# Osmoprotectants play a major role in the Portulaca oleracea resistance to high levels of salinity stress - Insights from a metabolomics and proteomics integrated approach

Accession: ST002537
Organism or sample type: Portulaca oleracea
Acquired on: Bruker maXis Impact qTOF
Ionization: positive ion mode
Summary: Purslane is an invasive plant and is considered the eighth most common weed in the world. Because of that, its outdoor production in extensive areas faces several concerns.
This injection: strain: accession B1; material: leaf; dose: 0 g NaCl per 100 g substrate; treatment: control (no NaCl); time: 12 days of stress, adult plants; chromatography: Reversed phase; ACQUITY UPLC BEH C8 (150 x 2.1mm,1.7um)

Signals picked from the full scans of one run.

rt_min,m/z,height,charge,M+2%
0.11,1110.784,6.4e3,-,-
0.11,1246.760,3.6e3,-,-
0.11,990.784,3.3e3,-,-
0.11,1382.735,2.2e3,-,-
0.11,582.860,2.0e3,-,-
0.12,323.330,2.4e4,1,4
0.12,1194.816,3.9e3,1,-
0.12,379.393,3.3e3,-,-
0.12,337.338,2.9e3,-,-
0.12,934.639,2.0e3,-,-
0.12,824.769,1.9e3,-,-
0.12,628.375,1.9e3,-,-
0.13,622.029,5.6e5,1,2
0.13,922.009,4.7e5,1,3
0.13,1221.990,2.8e5,1,4
0.13,1521.970,1.2e5,1,6
0.13,295.300,5.1e4,1,-
0.15,659.983,3.6e3,-,-
0.16,959.964,4.7e3,1,-
0.16,1259.943,4.7e3,1,-
0.16,1559.924,3.8e3,1,-
0.58,310.913,2.1e3,-,-
0.72,288.922,3.6e3,-,-
0.72,329.172,2.6e3,-,-
0.92,485.303,2.3e3,1,-
0.96,495.832,2.0e3,-,-
0.97,477.823,2.1e3,1,-
0.98,643.235,2.2e3,-,-
0.98,491.838,2.1e3,1,-
0.98,339.105,1.8e4,1,-
0.98,365.105,1.7e4,1,7
0.98,433.147,8.6e3,1,-
0.98,381.079,3.5e3,-,-
0.98,449.121,2.6e3,-,-
0.99,379.100,6.3e3,1,-
0.99,463.157,6.2e3,1,-
0.99,334.149,3.6e3,-,-
0.99,395.074,2.4e3,-,-
0.99,479.131,2.2e3,-,-
0.99,725.302,2.2e3,1,-
0.99,625.224,2.1e3,1,-
1.00,415.137,5.8e3,1,-
1.00,355.080,5.8e3,1,17
1.00,325.090,3.7e3,-,-
1.00,345.137,2.4e3,-,-
1.00,311.110,2.2e3,-,-
1.00,426.156,2.1e3,-,-
1.01,323.110,4.1e3,-,-
1.01,411.161,3.0e3,-,-
1.01,431.111,2.8e3,1,-
1.01,375.146,2.4e3,-,-
1.02,383.116,1.2e4,1,-
1.02,427.171,4.6e3,1,-
1.02,287.110,3.0e3,-,-
1.02,858.995,1.9e3,-,-
1.02,303.085,1.9e3,-,-
1.03,425.159,6.3e3,-,-
1.03,409.097,3.9e3,-,-
1.03,1144.658,3.2e3,3,-
1.03,409.183,9.6e3,1,-
1.03,397.134,6.9e3,1,-
1.03,326.160,5.8e3,1,-
1.03,411.198,5.3e3,-,-
1.03,326.232,3.0e3,-,-
1.03,373.183,2.5e3,-,-
1.03,322.915,2.5e3,-,-
1.03,391.150,2.0e3,-,-
1.03,859.245,1.9e3,-,-
1.04,343.128,3.3e3,1,-
1.04,357.145,2.7e3,1,-
1.04,371.147,2.6e3,-,-
1.04,289.089,2.2e3,-,-
1.05,340.212,3.2e3,1,-
1.06,322.201,7.1e3,1,-
1.06,362.193,4.2e3,1,-
1.06,355.172,3.2e3,1,-
1.07,304.191,4.1e3,-,-
1.18,327.008,1.9e3,-,-
1.18,316.284,2.2e3,-,-
1.22,325.144,5.4e3,1,-
1.22,318.300,4.1e3,-,-
1.25,758.467,4.0e3,1,-
1.26,763.417,5.8e3,1,-
1.27,747.427,8.6e3,1,-
1.27,742.473,4.5e3,1,19
1.27,553.277,4.0e3,1,-
1.27,293.211,2.9e3,-,-
1.27,793.414,2.1e3,1,-
1.28,537.303,6.4e3,1,-
1.28,772.483,4.9e3,1,-
1.28,353.268,3.7e3,1,-
1.28,761.387,2.4e3,1,-
1.28,307.226,2.2e3,-,-
1.28,777.439,5.3e3,1,-
1.29,745.412,5.5e3,1,-
1.29,285.335,4.1e3,-,-
1.30,740.458,2.2e3,1,-
1.31,288.922,3.3e3,-,-
1.32,329.172,2.5e3,-,-
1.35,409.274,5.1e3,1,-
